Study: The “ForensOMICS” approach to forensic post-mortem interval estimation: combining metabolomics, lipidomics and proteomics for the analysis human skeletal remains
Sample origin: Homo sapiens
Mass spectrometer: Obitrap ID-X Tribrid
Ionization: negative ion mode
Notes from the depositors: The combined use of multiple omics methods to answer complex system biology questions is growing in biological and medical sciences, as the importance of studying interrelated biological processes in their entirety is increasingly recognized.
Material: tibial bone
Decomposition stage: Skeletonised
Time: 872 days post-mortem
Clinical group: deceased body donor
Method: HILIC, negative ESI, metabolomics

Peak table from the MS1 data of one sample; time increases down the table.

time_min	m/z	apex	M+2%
1.82	921.639	1.5e5	-
1.82	817.581	1.5e5	-
1.82	440.336	1.5e5	-
1.82	739.397	1.4e5	-
1.82	586.373	1.2e5	-
1.82	593.441	9.3e4	-
1.82	903.400	8.1e4	-
1.83	463.170	2.7e5	-
1.83	585.186	2.5e5	-
1.83	392.279	2.2e5	-
1.83	526.351	1.9e5	-
1.83	783.422	1.9e5	-
1.83	412.305	1.9e5	-
1.83	634.431	1.8e5	-
1.83	596.422	1.8e5	-
1.83	817.404	1.7e5	-
1.83	583.149	1.6e5	-
1.83	689.420	1.6e5	-
1.83	398.326	1.6e5	-
1.83	659.397	1.5e5	-
1.83	458.291	1.5e5	-
1.83	693.454	1.4e5	-
1.83	696.413	1.3e5	-
1.83	423.008	1.3e5	-
1.83	376.269	1.3e5	-
1.83	569.365	1.3e5	-
1.83	939.648	1.2e5	-
1.83	833.575	1.1e5	-
1.83	422.289	1.1e5	-
1.83	369.167	1.1e5	-
1.83	590.418	1.1e5	-
1.83	406.189	1.0e5	-
1.83	923.653	9.4e4	-
1.83	495.292	8.5e4	-
1.83	374.193	8.0e4	-
1.83	353.173	6.9e4	-
1.84	767.427	3.2e5	-
1.84	679.414	3.0e5	-
1.84	749.417	2.7e5	-
1.84	396.310	2.6e5	-
